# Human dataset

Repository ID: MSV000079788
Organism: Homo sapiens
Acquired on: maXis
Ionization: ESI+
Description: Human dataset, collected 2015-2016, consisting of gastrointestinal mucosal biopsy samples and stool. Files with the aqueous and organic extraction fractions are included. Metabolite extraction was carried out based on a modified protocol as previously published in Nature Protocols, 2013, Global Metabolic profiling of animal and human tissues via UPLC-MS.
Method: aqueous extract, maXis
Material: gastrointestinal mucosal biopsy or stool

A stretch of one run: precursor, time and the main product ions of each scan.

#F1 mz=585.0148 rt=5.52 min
#MZ,RA %
102.0665,38
115.0754,6
117.0898,4
124.0800,31
131.0672,8
133.0849,100
134.0886,11
144.0749,25
146.0935,25
155.0965,16
166.0887,28
168.1076,5
175.0958,9
177.1108,75
178.1138,12
188.1010,9
190.1206,7
199.0913,5
221.1372,15
243.1189,4
349.1840,6
375.1948,5
393.2069,11
419.2218,5
463.2504,4
481.2577,6
525.2864,7
570.3092,4

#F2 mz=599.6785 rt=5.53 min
#MZ,RA %
131.0675,9
133.0847,100
134.0885,11
144.0765,81
146.0940,12
166.0885,61
174.0717,11
177.1110,89
182.0594,9
188.1015,44
199.0949,11
210.1157,35
221.1362,36
232.1281,18
254.1411,12
309.1924,10
435.2165,11
525.2843,10

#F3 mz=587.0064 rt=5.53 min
#MZ,RA %
102.0660,33
111.0704,6
124.0799,42
133.0853,100
134.0872,8
144.0751,30
146.0925,23
155.0977,18
159.0990,5
166.0903,11
168.1053,14
175.0939,6
177.1109,56
178.1130,7
190.1181,6
221.1378,21
232.1261,4
265.1627,9
287.1437,5
305.1542,8
349.1824,7
375.1953,4
391.1956,5
393.2094,8
419.2204,6
437.2314,10
481.2642,9
525.2847,9

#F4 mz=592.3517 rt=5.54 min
#MZ,RA %
102.0664,12
124.0795,17
133.0852,100
134.0863,9
137.0627,6
144.0754,49
146.0938,15
155.0980,13
166.0888,39
168.1055,7
174.0714,11
175.0951,8
177.1109,60
188.1023,28
199.0935,7
210.1140,9
221.1371,13
232.1245,8
243.1172,6
265.1628,13
309.1845,6
349.1807,6
391.1917,6
419.2188,5
437.2350,7
507.2788,6
551.2983,6
569.3141,5

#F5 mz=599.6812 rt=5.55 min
#MZ,RA %
102.0660,27
111.0697,9
124.0802,26
133.0849,100
134.0888,10
144.0754,41
146.0923,35
155.0970,26
166.0892,33
168.1062,8
174.0718,6
175.0936,10
177.1114,61
178.1135,7
188.1027,9
199.1231,10
210.1165,10
221.1368,21
232.1283,6
243.1182,7
265.1641,7
331.1724,7
349.1829,10
393.2070,12
435.2211,5
437.2344,9
525.2924,6
569.3149,5

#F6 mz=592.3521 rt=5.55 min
#MZ,RA %
102.0666,38
111.0718,5
117.0894,8
124.0796,31
131.0687,6
133.0847,100
134.0883,5
144.0748,10
146.0921,18
155.0982,16
166.0887,8
168.1040,7
175.0950,6
177.1111,54
178.1140,5
221.1376,10

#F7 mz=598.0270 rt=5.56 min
#MZ,RA %
102.0662,39
113.0599,7
117.0896,5
124.0792,30
131.0680,6
133.0849,100
134.0876,12
144.0748,20
146.0935,11
147.0977,5
155.0979,14
166.0880,12
168.1054,7
175.0943,5
177.1109,45
178.1132,7
188.1028,6
199.1234,6
210.1168,5
221.1364,17
222.1409,5
393.2106,7
481.2583,4
569.3076,4

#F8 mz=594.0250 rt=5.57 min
#MZ,RA %
102.0663,56
111.0705,6
113.0574,5
115.0739,5
117.0896,11
124.0786,47
131.0691,8
133.0845,100
134.0896,14
144.0771,5
146.0915,22
155.0974,25
159.1014,4
168.1078,5
177.1111,52
178.1105,5
179.1275,4
195.1222,4
221.1353,6
415.2473,4

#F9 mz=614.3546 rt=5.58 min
#MZ,RA %
102.0661,32
122.0634,10
124.0784,18
131.0581,13
133.0849,100
144.0752,51
146.0926,17
155.0985,17
166.0884,46
175.0934,8
177.1109,72
178.1145,8
188.1026,33
190.1198,11
199.1232,13
210.1159,26
221.1367,37
232.1276,13
265.1640,7
283.1734,9
287.1429,12
391.1884,9
481.2583,9
482.2650,8
525.2791,10
569.3151,8

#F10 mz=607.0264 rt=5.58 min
#MZ,RA %
89.0595,4
102.0665,35
111.0726,4
117.0905,5
124.0797,36
131.0676,10
133.0851,100
134.0875,8
144.0753,14
146.0932,23
155.0986,19
159.1017,4
166.0879,7
168.1035,8
175.0962,9
177.1118,44
178.1125,6
188.1028,8
199.1230,5
210.1177,5
212.1387,4
221.1359,15
265.1595,5
287.1439,5
551.3009,4

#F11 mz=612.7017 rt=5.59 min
#MZ,RA %
102.0667,38
103.0690,4
124.0807,20
133.0851,100
134.0864,14
144.0755,23
146.0928,19
155.0974,26
166.0877,13
168.1049,10
175.0957,11
177.1111,51
178.1145,14
188.1006,7
190.1203,6
199.0954,6
199.1264,6
210.1154,9
221.1383,20
265.1626,5
287.1497,4
349.1798,5
525.2880,5
551.3154,4

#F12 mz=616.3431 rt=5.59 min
#MZ,RA %
102.0665,38
117.0898,5
124.0800,36
131.0678,7
133.0850,100
134.0862,10
144.0758,31
146.0923,33
155.0994,21
157.0871,5
166.0884,15
168.1052,14
175.0974,7
177.1106,60
178.1143,9
188.1027,9
199.0942,5
210.1147,7
221.1361,16
239.1474,6
265.1647,10
305.1571,6
331.1718,8
393.2075,9
435.2208,6
479.2477,6
525.2829,7
540.0077,7

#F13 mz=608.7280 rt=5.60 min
#MZ,RA %
102.0709,43
111.0752,4
117.0951,6
124.0864,24
131.0764,4
133.0913,100
134.0932,9
146.0985,14
155.1054,15
166.0942,5
168.1125,10
175.1023,4
177.1190,41
178.1243,4

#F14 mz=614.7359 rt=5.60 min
#MZ,RA %
102.0715,39
111.0747,8
117.0940,7
124.0853,27
133.0910,100
135.1035,6
144.0834,15
146.0992,19
155.1048,19
156.1153,5
164.1133,8
166.0957,11
168.1123,12
174.1058,5
175.1017,16
177.1188,58
178.1198,7
188.1139,10
199.1023,7
210.1215,5
221.1468,10
265.1731,7
309.2032,9
393.2262,10
419.2340,6
430.3089,5
437.2539,9
525.3151,5

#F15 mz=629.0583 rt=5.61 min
#MZ,RA %
102.0701,49
124.0851,12
129.1114,7
133.0903,93
144.0819,57
146.0990,9
147.0425,7
155.1035,18
166.0957,36
175.1013,8
177.1190,100
178.1219,10
188.1103,20
190.1259,12
210.1250,14
212.1395,9
221.1489,21
232.1365,9
254.1591,10
265.1756,15
287.1613,7
331.1837,8
393.2259,14
435.2397,8
437.2558,7
525.3043,15
569.3286,8
595.3443,11

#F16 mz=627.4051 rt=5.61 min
#MZ,RA %
89.0609,7
102.0710,49
124.0857,28
129.1095,11
131.0726,14
133.0905,100
134.0943,8
144.0827,55
146.1008,22
155.1058,25
166.0955,37
177.1187,81
178.1215,12
188.1108,29
190.1240,8
196.0923,8
199.1009,8
199.1295,12
201.1143,8
210.1248,11
221.1481,26
254.1551,10
309.1957,8
437.2503,8
481.2789,13
525.3098,10
569.3367,9
624.0603,35

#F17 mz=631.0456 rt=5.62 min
#MZ,RA %
102.0717,24
111.0756,6
115.0795,5
124.0849,21
133.0907,100
134.0930,8
144.0814,30
146.0993,18
149.0936,6
155.1039,14
166.0953,16
168.1106,7
177.1194,41
178.1210,9
188.1104,7
199.1010,6
199.1324,9
210.1209,9
221.1454,26
283.1852,6
393.2231,10
419.2429,6
437.2543,6
479.2590,6
525.3030,9
569.3344,7
629.0404,6
631.0490,8

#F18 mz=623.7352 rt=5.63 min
#MZ,RA %
478.0067,5
540.0267,11
558.0372,4
622.0540,100

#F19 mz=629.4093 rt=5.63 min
#MZ,RA %
102.0710,31
115.0802,5
117.0979,7
124.0852,33
133.0907,100
134.0921,6
137.0728,5
144.0808,23
146.0988,18
155.1037,16
166.0960,15
168.1129,12
175.1030,12
177.1181,41
178.1216,5
188.1087,8
199.1317,6
210.1246,7
215.1356,10
221.1435,14
243.1624,7
306.1721,5
331.1819,7
409.1846,5
435.2348,5
437.2520,5
525.2986,5
569.3302,5

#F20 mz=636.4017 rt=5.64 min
#MZ,RA %
102.0704,27
111.0756,13
117.0929,12
124.0837,29
131.0738,12
133.0903,100
134.0938,10
135.1076,6
137.0689,6
142.0937,8
144.0827,13
146.0997,13
152.0642,8
155.1045,24
166.0990,17
168.1139,16
175.1012,11
177.1182,78
199.1333,8
210.1218,13
221.1431,13
227.1073,7
254.1536,7
283.1816,8
309.2008,7
312.1593,6
437.2500,8
452.2698,6

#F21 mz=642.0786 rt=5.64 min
#MZ,RA %
102.0699,31
124.0845,22
131.0746,17
133.0907,100
134.0924,13
135.1087,10
144.0818,40
146.0981,17
155.1043,32
166.0971,31
167.0970,10
175.1007,8
177.1175,76
178.1227,15
188.1060,17
199.1044,9
199.1288,8
221.1433,33
222.1509,9
232.1360,17
265.1680,9
353.2287,8
455.9890,8
569.3380,11
585.3045,8
601.2820,7
602.0408,27
613.3659,12

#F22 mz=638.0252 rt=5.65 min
#MZ,RA %
102.0623,65
111.0664,6
113.0557,6
115.0721,6
117.0866,6
120.0746,5
124.0762,46
129.0990,6
131.0629,11
133.0801,100
134.0818,9
146.0875,17
155.0923,26
159.0923,10
166.0822,8
168.0974,13
176.0902,6
177.1049,57
178.1084,6
179.1100,6
190.1129,9
219.1116,7
221.1270,16
223.1436,5
239.1397,6
562.3001,5
601.9971,18
635.3344,5

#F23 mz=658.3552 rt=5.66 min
#MZ,RA %
89.0561,21
102.0633,35
117.0839,20
133.0793,90
134.0842,21
141.0621,14
144.0702,96
146.0875,24
159.0866,16
160.0357,17
161.1112,16
166.0832,74
177.1032,100
178.1081,19
188.0952,68
199.0867,14
210.1066,18
221.1277,36
222.1382,14
223.1110,20
232.1160,29
243.1149,19
254.1327,19
391.1854,19
515.7516,14

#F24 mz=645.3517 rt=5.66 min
#MZ,RA %
102.0622,57
103.0660,8
124.0739,48
131.0629,17
133.0802,100
144.0706,16
146.0867,14
155.0914,29
166.0827,26
168.0964,9
175.0834,12
177.1042,87
178.1080,10
188.0932,20
199.1156,12
212.1247,9
221.1259,20
265.1548,11
270.1302,10
283.1566,12
305.1436,16
309.1851,11
379.1656,9
394.2003,10
481.2402,14
525.2674,11
581.2784,8
613.3085,8

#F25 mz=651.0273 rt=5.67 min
#MZ,RA %
102.0637,39
113.0559,9
117.1159,7
124.0750,33
131.0628,22
133.0793,100
134.0833,20
137.0583,7
138.0294,7
144.0696,40
146.0864,25
152.0951,8
155.0930,25
163.9977,8
164.0970,10
166.0832,25
168.0999,17
175.0883,11
177.1039,62
188.0931,14
196.0784,7
210.1048,12
221.1284,11
233.1499,9
265.1540,8
422.8915,7
481.2399,8
593.1757,8

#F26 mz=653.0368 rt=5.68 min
#MZ,RA %
102.0631,40
111.0671,6
112.0505,5
117.0872,6
124.0746,39
131.0669,7
133.0798,100
134.0832,6
135.0845,6
144.0699,12
146.0875,22
152.0541,5
155.0941,20
159.0888,6
166.0844,5
175.0898,7
177.1043,51
177.1687,5
178.1066,10
183.0668,5
199.1216,5
210.1068,10
213.0820,5
221.1284,11
320.1727,5
578.8010,5
595.0386,5
651.3398,6

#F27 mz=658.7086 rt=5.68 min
#MZ,RA %
102.0634,25
110.0751,10
117.0865,13
121.0773,9
124.0755,52
133.0804,100
139.0500,11
144.0703,55
146.0890,32
147.0926,16
155.0927,34
160.0967,10
166.0831,14
168.0997,23
177.1040,68
178.1076,9
188.0956,23
199.1176,17
221.1286,36
232.1235,9
254.1544,9
265.1526,13
377.2112,12
395.2064,9
488.6992,9
556.0698,9
602.0007,11
624.2978,9

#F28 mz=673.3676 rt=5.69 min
#MZ,RA %
115.0881,15
117.0863,14
124.0743,21
131.0674,17
133.0807,100
144.0711,73
160.0392,14
166.0829,76
168.0991,13
177.1055,78
188.0954,58
189.0994,13
201.1175,13
210.1100,18
218.0909,24
221.1385,19
222.1316,15
232.1210,15
233.7765,14
241.1196,18
243.1400,14
254.1336,23
391.1811,16
393.1872,15
551.2899,14
570.3016,14
655.3353,15
657.3400,17

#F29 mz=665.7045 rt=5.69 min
#MZ,RA %
102.0641,7
110.0689,8
124.0763,6
130.0521,5
131.0630,10
133.0804,36
134.0822,6
144.0680,7
146.0870,13
155.0942,10
166.0836,7
168.0990,5
177.1054,19
178.1101,5
188.0944,8
196.0784,6
219.1393,5
232.1212,6
349.1582,6
371.2167,6
393.9596,5
415.9566,5
419.2052,6
481.0483,5
539.9871,9
622.0068,100
622.0960,8
623.0061,23

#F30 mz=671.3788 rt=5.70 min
#MZ,RA %
90.1213,12
102.0648,33
117.0872,14
124.0747,39
125.0774,12
129.0939,15
131.0634,13
133.0788,100
139.0899,14
141.0660,12
144.0713,31
146.0876,27
147.0950,15
152.0492,25
155.0911,56
166.0820,44
168.0972,20
175.0864,18
177.1057,50
188.0945,31
210.1059,21
221.1291,54
239.1385,18
244.1183,12
420.2187,14
481.2315,24
601.9948,13
623.0091,26

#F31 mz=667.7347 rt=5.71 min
#MZ,RA %
102.0657,18
113.0573,4
115.0759,5
124.0795,17
129.1041,6
131.0703,10
133.0847,47
134.0874,8
139.0729,5
146.0926,8
152.0552,5
155.0989,7
166.0907,5
177.1121,29
186.1265,4
188.0951,4
199.1296,6
219.1203,5
221.1359,6
238.1265,6
289.9363,5
455.9845,5
540.0083,9
602.0063,5
622.0269,100
623.0290,17

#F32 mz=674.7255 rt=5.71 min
#MZ,RA %
102.0645,26
111.0753,19
113.0371,10
116.9011,9
117.0915,12
121.1077,10
124.0796,35
129.0987,13
133.0836,100
140.0270,10
144.0758,31
146.0921,33
155.0955,13
166.0865,27
177.1106,58
178.0911,10
188.1049,16
221.1336,10
221.1791,9
234.1434,11
245.1310,17
309.1860,21
393.2057,21
418.0697,10
431.6845,11
437.2239,10
500.7907,10
622.0370,11

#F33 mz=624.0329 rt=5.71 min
#MZ,RA %
477.9876,5
540.0049,12
622.0290,100

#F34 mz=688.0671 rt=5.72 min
#MZ,RA %
102.0656,61
116.9678,14
124.0782,32
129.0612,15
133.0846,100
136.0723,21
144.0749,64
146.0951,29
148.0346,17
166.0920,23
168.1052,18
177.1134,38
187.1006,20
188.1005,19
219.1205,25
221.1391,19
232.1221,14
321.6807,15
448.2530,14
469.1805,13
498.4581,13
507.2774,15
540.0014,33
602.0223,15
603.0186,15
622.0176,36
658.0018,25
675.2892,16

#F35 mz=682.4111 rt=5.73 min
#MZ,RA %
90.9055,18
124.0809,30
127.1242,11
133.0855,100
144.0765,21
146.0930,33
149.1395,15
155.0979,57
170.0927,11
177.1108,65
178.1148,16
181.0295,13
188.1022,18
199.1253,13
221.1339,19
232.1282,12
235.1879,13
241.1266,11
242.1416,11
258.1355,11
385.2149,12
456.2168,12
487.1750,11
525.1040,11
553.7058,11
589.9789,11
622.0247,23
657.3669,16

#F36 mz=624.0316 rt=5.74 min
#MZ,RA %
477.9880,5
540.0040,15
558.0145,5
622.0286,100

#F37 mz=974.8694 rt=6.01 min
#MZ,RA %
120.0795,53
129.1017,60
130.0645,33
132.0791,13
136.0730,17
157.0975,12
159.0908,100
160.0921,14
167.0820,13
170.0575,15
199.0695,13
201.1230,13
216.1008,19
233.0949,20
244.0886,17
249.1581,15
260.1399,12
261.0906,16
272.1198,11
275.2076,11
286.1367,11
288.1315,18
299.1015,15
316.1263,19
544.7421,12
773.3509,15
876.9655,15
959.4241,15

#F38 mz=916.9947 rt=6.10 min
#MZ,RA %
120.0797,32
129.1013,100
130.0631,30
136.0730,22
159.0905,85
170.0579,20
172.1163,15
173.1263,14
187.0889,17
202.0839,15
212.1015,20
217.0813,14
217.1366,37
223.1072,16
226.1200,14
227.1007,16
233.0915,20
240.1310,21
244.1258,13
249.1261,17
260.1360,23
272.1227,17
275.2073,22
288.1438,19
331.1224,14
355.1582,17
406.2241,14
820.4159,16

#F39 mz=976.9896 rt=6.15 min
#MZ,RA %
97.0264,19
104.0530,31
110.0712,21
120.0791,38
121.0823,17
129.1024,50
130.0622,43
132.0782,18
136.0762,60
159.0908,100
184.1533,19
201.1228,30
202.0811,20
216.1039,21
219.1103,19
226.0849,22
233.0938,24
243.1327,25
261.0861,30
275.2076,22
316.1281,28
329.1494,22
391.1602,24
492.7136,25
535.7249,17
622.0389,18
748.3777,20
815.3633,32

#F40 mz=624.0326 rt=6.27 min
#MZ,RA %
477.9888,5
540.0051,13
558.0155,4
622.0294,100

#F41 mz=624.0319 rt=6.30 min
#MZ,RA %
477.9885,5
540.0043,12
558.0142,5
622.0295,100

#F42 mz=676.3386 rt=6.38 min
#MZ,RA %
104.0521,57
120.0804,20
129.1019,35
159.0892,19
187.1069,9
188.0693,64
200.1039,9
203.1203,17
205.0963,46
217.0809,31
222.1250,10
231.1127,8
233.1634,9
242.1851,15
245.0949,100
246.0978,13
257.1594,8
276.1336,21
298.1369,11
300.1369,10
316.1677,21
344.1627,46
345.1642,9
364.1490,33
413.1862,20
431.1919,12
532.2864,15
542.2269,19

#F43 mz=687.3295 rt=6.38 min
#MZ,RA %
104.0511,80
120.0783,27
129.1030,37
159.0921,56
161.1024,29
188.0693,91
203.1213,48
205.0954,78
217.0797,43
245.0955,100
246.0954,53
276.1360,74
298.1144,32
328.1948,27
344.1620,77
364.1542,27
413.1840,30
426.1720,29
431.1915,37
477.2291,29
532.2883,25
540.0023,43
542.2406,32
549.7621,82
585.7846,25
627.3209,23
646.3599,27
687.3279,93

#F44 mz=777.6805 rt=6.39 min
#MZ,RA %
104.0506,30
110.0700,30
120.0797,100
129.1011,87
132.1010,26
159.0919,33
159.1130,21
173.1277,29
185.0536,24
185.1260,20
187.1397,23
201.1203,33
204.0956,19
209.1376,19
215.1067,38
223.1495,31
226.0816,28
229.1217,23
233.0915,23
234.1051,21
240.1336,25
249.1228,22
300.1533,24
328.1609,24
340.2047,20
456.2830,24
664.3342,26
706.4370,31

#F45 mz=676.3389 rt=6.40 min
#MZ,RA %
104.0518,90
120.0788,34
129.1008,55
146.0587,15
159.0909,20
188.0690,84
203.1190,18
205.0959,37
217.0811,48
239.1481,12
242.1843,23
245.0943,100
246.0963,11
247.0908,10
261.1548,11
276.1324,21
277.1244,13
298.1374,15
316.1675,17
344.1627,40
345.1648,14
364.1476,44
413.1843,20
431.1936,17
532.2836,18
542.2277,20
543.2313,11
560.2386,15

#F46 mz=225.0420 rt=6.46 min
#MZ,RA %
115.0004,6
116.9764,6
133.0120,8
137.0045,5
139.0057,4
149.0225,10
151.0269,5
162.0499,5
171.0117,5
177.9855,5
189.0228,4
191.0004,54
192.0007,17
192.9962,19
193.9879,10
194.0045,8
195.9990,5
196.9753,11
197.9732,7
207.0307,77
208.0312,25
209.0110,75
210.0107,20
211.0104,13
211.0458,6
212.0072,7
213.0010,5
225.0414,100

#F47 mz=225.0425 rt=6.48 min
#MZ,RA %
133.0144,4
134.0142,3
149.0400,3
151.0233,8
162.9699,4
169.0330,11
180.9780,5
189.0208,5
190.9998,71
192.0007,22
192.9977,18
193.9963,5
194.9943,10
196.9735,8
207.0312,50
208.0313,27
209.0117,84
210.0108,24
211.0072,17
212.0022,5
225.0423,100

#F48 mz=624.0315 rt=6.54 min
#MZ,RA %
477.9885,5
540.0047,14
558.0150,4
622.0295,100

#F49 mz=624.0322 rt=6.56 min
#MZ,RA %
477.9879,5
540.0051,14
622.0291,100

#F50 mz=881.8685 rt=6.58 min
#MZ,RA %
110.0706,46
120.0798,71
129.1000,100
136.0747,45
157.1347,25
159.0906,33
169.0954,24
171.1105,25
175.1066,39
185.1662,27
187.0704,27
211.1463,46
229.1727,22
231.1133,45
241.0885,25
242.1132,35
242.1815,25
243.1389,30
244.0911,27
292.1643,23
319.0999,35
340.1551,29
354.1428,27
388.1939,24
430.1660,22
577.3062,25
697.3840,28
716.3509,24

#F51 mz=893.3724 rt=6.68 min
#MZ,RA %
120.0798,100
129.1017,67
136.0737,19
157.0963,11
159.0878,19
160.0762,11
185.0542,12
185.1642,10
186.1213,16
187.1073,16
197.1280,13
199.0681,12
201.1238,10
203.0615,11
213.0849,13
215.1010,15
215.1366,11
226.0784,12
227.1034,12
231.0600,15
233.0608,10
233.1642,15
240.1339,10
243.1338,15
251.1243,10
284.1270,10
716.4496,10
823.5040,10
